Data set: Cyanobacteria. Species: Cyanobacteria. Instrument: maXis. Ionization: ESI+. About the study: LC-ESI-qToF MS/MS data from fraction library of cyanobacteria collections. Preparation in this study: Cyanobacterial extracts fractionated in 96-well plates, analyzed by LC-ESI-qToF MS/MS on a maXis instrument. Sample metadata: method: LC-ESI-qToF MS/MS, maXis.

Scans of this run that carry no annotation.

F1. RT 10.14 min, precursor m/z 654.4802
652.414 88
651.409 100
651.168 45
617.427 45
592.471 56
587.458 48
585.275 80
568.363 59
499.933 56
458.277 45
447.296 47
431.787 44
418.235 53
376.287 46
362.911 50
329.285 44
315.177 45
227.958 55
226.955 76
186.120 57
181.125 56
115.123 45

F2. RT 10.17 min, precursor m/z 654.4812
651.421 100
637.480 63
621.409 68
605.384 71
529.264 71
526.662 75
521.340 78
510.324 63
506.340 81
387.273 75
384.259 63
378.932 90
376.245 94
353.232 75
351.260 75
330.178 65
271.179 65
251.053 71
233.177 65
226.956 78
200.947 71
129.054 68

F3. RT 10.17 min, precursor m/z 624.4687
624.477 100
565.368 7
488.316 7
480.444 8
450.324 9
426.929 11
420.819 7
416.868 7
395.261 7
368.162 7
332.219 7
329.199 7
324.213 9
287.119 8
284.313 8
284.287 7
266.281 8
245.224 9
235.206 7
226.953 13
217.923 7
217.192 8

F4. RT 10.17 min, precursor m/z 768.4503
765.999 33
765.550 67
755.371 31
754.510 37
719.513 28
719.139 32
700.495 28
566.888 40
540.323 45
533.333 28
498.904 40
432.780 32
430.916 37
417.178 55
389.140 28
367.902 37
347.228 40
317.202 28
227.952 30
226.950 100
201.142 31
133.089 28

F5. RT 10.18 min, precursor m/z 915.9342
905.098 62
847.723 51
789.971 61
783.499 77
754.649 61
646.457 51
469.927 54
457.843 51
445.446 61
437.151 99
362.918 73
330.232 54
306.887 54
281.855 52
268.961 56
265.955 58
265.126 51
226.950 100
213.131 54
208.134 52
170.153 56
114.058 54

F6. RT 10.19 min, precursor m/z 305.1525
305.157 100
303.192 6
303.147 6
303.103 5
301.278 7
284.296 5
266.064 5
224.903 5
149.028 10
111.116 12

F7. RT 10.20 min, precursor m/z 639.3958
637.478 46
637.409 49
637.201 36
636.470 43
569.311 100
536.357 42
461.796 36
450.366 38
437.145 40
329.181 39
300.981 40
283.259 46
271.152 46
265.963 38
261.133 48
229.014 34
227.955 37
226.954 40
200.950 40
184.889 35
173.081 40
158.962 34

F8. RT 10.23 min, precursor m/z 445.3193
443.319 52
443.253 75
443.204 66
442.288 97
442.213 74
441.293 69
429.231 66
428.163 54
399.238 100
375.322 65
341.021 78
311.309 77
306.900 71
242.920 63
226.940 62
216.085 60
118.910 71

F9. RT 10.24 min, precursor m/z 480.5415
478.343 80
478.263 47
478.220 49
474.833 60
441.303 100
411.731 54
410.960 47
394.347 49
379.832 57
344.791 66
326.863 46
311.211 72
270.314 86
263.169 47
259.117 57
245.262 49
242.285 92
227.255 48
183.056 47
171.112 86
121.062 49
109.066 86

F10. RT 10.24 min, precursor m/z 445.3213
445.326 100
443.332 23
443.298 15
443.255 6
442.335 8
442.295 8
441.757 7
427.340 7
403.318 7
388.684 9
357.230 7
352.846 8
308.884 9
287.115 8
260.220 10
242.926 7
226.955 7
221.235 8
216.117 7
181.085 8
166.089 7
133.082 7

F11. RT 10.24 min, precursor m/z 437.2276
435.223 61
401.382 58
399.804 58
374.109 57
357.219 62
353.119 56
320.864 56
305.149 51
301.180 42
289.186 51
252.878 100
230.994 61
184.890 60
176.994 49
167.029 58

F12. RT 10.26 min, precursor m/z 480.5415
478.530 60
478.374 75
477.282 61
459.284 56
447.086 52
441.295 52
424.485 57
352.249 63
345.905 83
343.259 67
334.208 53
320.874 58
258.275 51
257.304 100
256.301 75
254.278 58
209.040 57
188.110 51
179.106 52
174.112 49
171.001 49
159.075 57

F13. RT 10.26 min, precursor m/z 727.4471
727.456 100
692.946 12
692.715 17
660.372 10
595.391 10
592.810 12
591.895 11
576.377 10
526.823 11
504.822 12
455.780 13
447.283 10
417.767 10
415.277 12
389.247 16
362.922 16
337.231 10
252.880 23
244.163 12
215.138 11
189.129 10
133.991 12

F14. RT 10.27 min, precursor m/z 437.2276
437.233 100
435.388 8
435.295 7
435.232 21
435.139 9
434.396 9
434.172 11
430.506 12
417.275 14
393.715 12
391.282 8
391.172 9
369.083 9
357.358 9
336.300 10
321.857 10
320.865 19
308.286 8
301.177 13
239.144 9
228.099 10
184.886 23

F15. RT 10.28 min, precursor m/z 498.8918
497.319 6
496.829 5
490.244 6
480.414 7
463.765 6
430.915 18
417.747 5
411.269 6
388.849 14
364.929 6
362.931 47
362.342 5
320.864 6
313.336 6
312.324 8
284.819 5
265.968 5
226.952 100
209.192 5
162.997 5
158.967 12
61.094 5

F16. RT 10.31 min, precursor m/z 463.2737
461.433 58
460.415 100
444.367 56
421.387 54
418.939 57
415.435 53
415.176 52
397.246 54
394.221 47
393.209 75
391.708 61
389.214 59
333.147 51
311.176 52
302.142 59
294.938 70
284.817 46
270.308 49
242.286 48
207.124 61
158.966 63
144.081 70

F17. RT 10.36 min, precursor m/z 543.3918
541.528 64
541.356 65
540.368 80
535.187 60
512.268 66
508.303 64
507.793 100
507.307 62
391.940 61
359.877 71
336.921 84
295.307 86
291.188 70
270.977 66
269.954 62
250.268 69
242.917 60
205.204 65
201.037 64
200.955 61
184.889 93
105.069 60

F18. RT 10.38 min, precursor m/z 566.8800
565.240 14
564.363 25
563.472 27
563.393 25
563.360 19
548.560 16
548.348 15
498.897 29
458.972 16
430.914 97
404.358 16
363.932 14
362.926 100
313.172 42
311.190 14
294.938 32
277.219 18
265.178 19
227.958 21
226.949 84
158.963 33
122.096 14

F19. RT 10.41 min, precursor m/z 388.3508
388.355 100
385.298 3
385.262 4
379.060 3
371.232 4
367.330 3
360.227 4
354.868 3
310.201 3
284.294 4
252.873 4
241.901 3
206.967 3
194.202 4
167.057 3
166.096 5
133.089 3
132.124 3
122.098 10
105.069 27
97.100 4
48.041 3

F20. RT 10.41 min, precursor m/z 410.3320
410.338 100
408.186 6
407.265 9
399.394 7
392.389 7
387.269 7
375.237 7
341.172 8
275.056 7
256.232 8
243.069 6
158.964 7
107.967 6

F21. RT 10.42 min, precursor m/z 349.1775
349.182 100
347.316 6
347.265 7
347.238 6
347.179 6
347.131 6
331.854 6
326.276 7
319.140 8
277.103 6
254.111 6
214.965 6
212.785 5
198.977 6

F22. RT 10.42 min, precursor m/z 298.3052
296.337 64
296.300 47
296.139 47
294.063 42
283.178 54
258.921 58
256.254 44
241.069 42
226.949 47
187.169 65
186.076 63
184.886 100
169.155 55
162.013 65

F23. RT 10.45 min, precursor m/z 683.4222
681.695 100
680.486 79
675.847 56
619.457 62
616.091 76
613.354 83
613.318 72
595.789 55
593.435 60
570.358 68
563.363 52
535.348 66
460.804 56
447.288 56
414.794 60
406.964 61
378.901 57
317.322 54
292.186 65
291.183 63
287.179 63
226.954 89

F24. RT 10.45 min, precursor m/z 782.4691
780.260 25
779.527 20
730.465 27
654.396 34
541.332 51
540.327 100
431.206 28
393.281 27
392.274 40

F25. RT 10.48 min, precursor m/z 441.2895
441.296 100
439.338 5
439.275 9
439.245 4
438.313 6
437.230 4
405.431 6
405.359 5
400.987 6
385.817 7
371.157 4
365.364 5
362.338 7
360.080 5
315.156 6
265.963 4
226.949 5
219.050 4
175.014 4
171.003 5
158.963 5
141.955 4

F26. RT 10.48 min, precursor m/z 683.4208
681.707 89
681.439 97
667.434 83
613.344 83
590.728 75
590.385 78
581.371 77
575.321 78
555.361 100
554.836 82
511.350 92
496.818 80
452.285 71
446.291 83
419.236 82
293.187 94
233.168 69
226.951 72
226.122 75
204.062 71
163.101 83
158.966 77

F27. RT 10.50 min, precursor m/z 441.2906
441.296 100
439.503 2
439.333 4
439.293 4
439.241 5
438.239 5
422.409 2
400.363 2
371.231 2
357.208 2
339.145 2
315.149 3
306.901 3
304.993 2
287.206 2
273.056 2
254.286 2
254.136 2
243.125 2
226.947 5
186.090 2
125.038 2

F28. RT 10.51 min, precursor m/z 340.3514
340.356 100
338.358 6
324.184 7
320.343 5
320.318 4
312.216 5
301.136 5
276.875 8
273.139 7
257.741 5
257.102 5
144.135 5
135.002 5

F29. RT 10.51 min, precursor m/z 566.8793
565.330 31
565.293 22
564.597 21
563.864 18
532.317 17
524.310 24
523.558 17
506.398 18
503.450 19
499.308 17
484.277 20
430.912 70
376.148 18
363.927 25
362.928 86
328.083 17
309.276 17
294.940 30
284.214 17
226.953 100
158.961 53
105.864 18

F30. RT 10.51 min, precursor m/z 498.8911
497.321 12
497.243 14
496.326 9
495.573 28
481.404 7
375.277 8
375.187 8
364.892 7
363.923 7
362.923 22
360.291 7
320.867 8
302.288 7
284.135 7
230.973 7
227.955 8
226.952 100
193.083 8
191.108 8
184.894 7
177.108 7
158.965 14

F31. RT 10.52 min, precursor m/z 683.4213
681.452 67
681.404 71
679.495 54
652.453 71
639.851 54
616.531 60
606.373 62
604.713 56
549.378 55
548.324 63
473.329 54
422.245 56
413.223 57
348.200 56
273.181 62
226.954 100
223.803 70
221.161 54
209.039 52
186.092 68
161.135 60
157.120 56

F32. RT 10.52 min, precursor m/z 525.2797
523.598 80
523.286 26
522.596 100
519.252 24
518.689 24
506.536 25
494.780 23
485.355 31
461.111 22
442.184 22
354.194 22
321.863 35
320.872 41
270.291 26
254.136 28
253.072 24
250.910 24
245.193 24
217.045 26
184.886 36
156.099 22
127.034 22

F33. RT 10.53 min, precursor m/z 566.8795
565.334 11
565.245 8
563.401 8
538.475 9
532.846 8
529.813 8
528.010 9
498.895 9
441.290 9
430.913 34
363.927 14
362.924 100
324.359 9
320.899 8
320.176 8
294.940 17
265.956 8
254.140 10
226.952 64
195.105 9
158.964 32
153.065 9

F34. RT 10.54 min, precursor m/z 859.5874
857.577 8
857.322 7
857.071 6
685.781 6
684.963 6
626.933 6
598.401 7
509.345 6
508.864 7
449.902 6
443.308 16
442.300 24
441.296 100
434.197 6
367.429 7
362.937 6
331.228 6
320.865 8
318.881 7
226.949 9
177.132 6
158.964 6

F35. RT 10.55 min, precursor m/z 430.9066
429.320 13
429.276 15
429.211 9
429.174 10
428.281 9
428.243 7
427.238 6
415.254 6
414.069 7
399.299 5
397.730 5
364.935 6
363.249 5
361.192 5
320.864 13
318.874 5
231.088 5
227.953 10
226.952 100
182.892 5
158.966 27
122.838 6

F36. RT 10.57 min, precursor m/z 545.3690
543.407 100
543.271 26
542.559 30
542.382 24
542.307 18
529.355 20
487.350 21
482.274 32
481.265 34
476.344 24
439.260 27
377.143 19
355.735 26
347.183 23
326.262 27
320.885 31
293.200 31
242.927 39
159.100 26
140.074 30

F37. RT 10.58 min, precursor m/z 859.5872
856.565 2
828.039 2
651.128 3
650.391 3
584.394 3
563.572 3
443.303 4
442.300 24
441.298 100
439.499 3
438.502 3
417.149 2
382.330 2
315.152 5
293.133 2
279.850 2
268.968 3
263.128 2
243.948 2
226.950 5
181.798 2
152.104 2

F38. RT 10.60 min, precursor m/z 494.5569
492.549 35
492.303 24
491.376 15
491.358 12
491.296 16
463.282 11
455.351 11
454.965 12
453.391 11
367.166 12
362.934 12
357.166 14
339.182 11
288.919 16
265.791 13
254.279 11
243.283 11
235.096 11
226.950 100
158.964 30
120.990 12
119.848 14

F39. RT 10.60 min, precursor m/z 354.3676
354.372 100
337.352 3
326.899 2
309.105 3
299.212 2
294.873 2
288.916 2
286.296 4
285.301 5
284.295 22
282.858 2
238.188 2
200.201 3
196.204 2
186.177 2
159.155 2
158.152 3
149.066 2
149.020 2
147.138 2
138.142 3
109.103 2

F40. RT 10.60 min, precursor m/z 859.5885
857.533 3
814.098 3
518.835 3
443.301 6
442.302 37
441.297 100
440.311 3
439.501 4
439.388 3
438.510 5
437.359 3
413.280 3
409.259 3
363.931 3
315.280 3
315.154 3
288.811 2
265.965 2
226.950 5
172.106 3
158.965 5
147.104 2

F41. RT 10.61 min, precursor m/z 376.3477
374.240 62
374.124 49
373.253 39
340.176 62
310.313 54
310.068 70
306.158 59
305.170 85
260.888 100
259.989 68
243.926 58
243.007 72
240.900 44
238.910 58
209.042 61
168.896 66
159.117 75
125.023 70

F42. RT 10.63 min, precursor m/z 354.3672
337.343 5
332.914 5
325.317 4
314.930 4
314.206 5
300.967 5
286.293 5
285.295 7
284.350 4
284.295 100
265.973 4
258.976 4
226.953 8
216.921 5
214.228 4
187.059 5
170.190 5
158.157 5
125.101 5
116.108 5
115.096 5
98.897 5

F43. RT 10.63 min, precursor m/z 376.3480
374.205 73
354.771 74
334.303 63
330.319 89
301.116 100
240.896 66
239.908 71
238.912 69
216.899 81
165.072 69
126.089 73

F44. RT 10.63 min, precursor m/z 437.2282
435.367 42
435.219 100
435.175 35
402.978 45
385.047 35
371.185 40
362.907 31
320.861 40
308.119 35
301.178 39
257.038 35
214.245 29
184.885 61

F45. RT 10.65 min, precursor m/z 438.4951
438.502 100
406.224 3
390.255 2
374.298 3
373.970 2
373.255 3
372.163 2
371.160 2
365.688 3
305.981 2
304.979 5
301.172 5
265.962 2
239.261 3
237.970 2
236.986 4
236.930 3
226.952 3
187.875 3
177.116 3
129.992 3
128.853 2

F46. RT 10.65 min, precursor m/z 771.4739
769.609 20
769.503 19
768.501 14
755.017 15
754.497 24
719.966 14
718.472 14
702.853 17
701.376 16
686.824 15
634.876 43
605.785 14
464.803 16
430.911 19
362.922 32
349.892 15
306.911 17
264.265 14
238.910 14
226.949 100
208.143 15
88.093 16

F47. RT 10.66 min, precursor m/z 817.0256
815.514 100
814.548 11
813.564 16
784.028 11
780.254 10
729.246 10
707.212 10
701.934 10
590.820 10
531.827 12
470.730 13
442.289 13
430.909 16
415.334 11
384.360 11
338.164 11
307.187 10
270.974 11
254.073 10
227.967 10
226.951 15
158.965 16

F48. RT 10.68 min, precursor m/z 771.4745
771.484 100
769.506 10
769.447 8
718.451 10
702.872 10
634.883 17
571.361 9
566.891 25
533.862 8
518.309 8
498.900 22
448.297 10
430.916 20
429.289 8
387.249 8
362.919 12
310.204 9
265.963 14
226.951 33
178.129 8
159.970 8
158.961 16

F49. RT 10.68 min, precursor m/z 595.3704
593.503 36
593.436 80
593.357 56
592.864 30
577.536 31
526.285 69
525.286 100
451.309 33
391.902 30
389.854 35
388.859 54
385.294 34
363.218 31
313.272 33
278.294 30
259.142 35
243.119 31
235.212 30
226.951 51
199.097 30
181.053 36
173.108 35

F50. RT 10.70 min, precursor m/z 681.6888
680.131 36
679.478 68
679.415 35
679.344 35
678.486 100
674.513 34
671.936 33
667.702 34
613.339 44
524.298 36
511.978 41
446.287 34
435.285 34
395.248 35
389.251 52
362.926 53
311.204 34
294.183 34
237.001 36
230.151 33
226.951 90
150.093 33

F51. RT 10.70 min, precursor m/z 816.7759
814.556 100
813.456 66
813.263 54
780.787 68
771.859 53
743.998 78
644.425 55
635.378 54
512.832 64
462.523 57
454.786 60
451.383 69
365.166 62
362.919 69
357.915 67
353.909 55
353.056 53
329.188 61
308.699 66
244.869 61
242.920 97
226.952 80

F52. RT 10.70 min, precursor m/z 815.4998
815.505 100
811.698 10
801.517 11
746.834 10
730.408 10
723.454 18
685.479 10
609.666 10
598.382 9
582.836 9
527.329 12
452.404 10
446.240 10
443.910 10
443.352 10
442.042 10
394.126 12
362.927 9
332.729 12
315.174 10
226.946 23
200.948 12

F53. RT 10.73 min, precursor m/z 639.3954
637.628 80
637.482 64
570.297 100
569.314 93
553.312 60
513.260 60
506.335 60
469.932 69
437.184 91
431.911 97
399.240 59
378.905 65
362.933 63
341.139 60
284.306 68
271.146 59
243.153 61
227.123 60
219.170 57
211.203 59
185.146 65
175.127 64

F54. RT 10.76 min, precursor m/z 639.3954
636.430 100
632.972 45
617.936 50
608.458 44
600.331 49
592.428 66
570.316 57
569.310 83
430.936 53
393.257 50
365.943 46
336.924 56
322.258 48
313.198 44
286.313 56
259.716 59
226.956 42
214.152 47
187.112 47
168.824 57
131.971 51
122.089 44

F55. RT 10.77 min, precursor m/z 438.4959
436.527 43
435.357 39
435.189 46
433.741 58
432.271 39
421.344 43
411.413 41
398.024 38
372.160 39
357.152 38
341.819 40
340.683 39
319.183 47
310.962 38
305.080 37
304.972 36
301.176 57
263.276 43
256.860 37
242.281 100
237.878 51
189.012 46

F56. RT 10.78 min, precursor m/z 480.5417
478.472 11
478.415 10
477.303 17
477.223 13
470.666 7
464.531 9
450.425 7
443.296 8
442.302 30
441.299 100
413.274 9
364.908 9
345.912 9
337.162 8
293.177 7
265.143 10
261.130 8
256.299 7
232.133 9
228.275 14
206.117 8
93.071 11

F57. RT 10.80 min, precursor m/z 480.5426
480.549 100
478.814 2
478.783 2
478.387 3
478.345 3
478.282 2
477.408 2
477.311 4
477.278 2
446.291 2
443.322 2
443.290 2
442.300 11
441.295 14
397.004 2
368.781 2
363.260 2
344.950 2
342.784 2
245.951 2
242.285 3
134.088 2

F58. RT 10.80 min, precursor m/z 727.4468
725.944 51
725.443 77
724.449 70
707.964 52
686.417 44
657.361 100
588.616 50
584.890 45
524.820 63
505.324 45
482.798 46
477.117 47
456.843 60
455.303 45
454.129 44
347.228 53
287.115 45
284.958 45
252.874 77
203.068 50
184.892 67
158.968 59

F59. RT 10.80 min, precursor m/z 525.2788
523.605 35
523.562 29
523.365 29
523.249 14
522.863 14
522.597 100
522.309 17
494.284 14
479.398 14
464.503 14
456.859 19
456.312 14
361.107 15
350.328 14
331.184 17
320.867 31
270.304 15
233.938 17
225.184 17
184.889 21
158.969 15
149.134 17

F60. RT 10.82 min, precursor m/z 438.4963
436.319 61
431.650 67
426.041 68
422.438 67
416.795 68
406.241 92
374.317 72
371.169 74
369.228 61
366.834 67
355.401 61
349.706 61
327.997 59
315.158 100
303.181 62
301.212 68
294.822 61
253.132 70
233.901 59
216.114 64
186.223 59
184.890 74
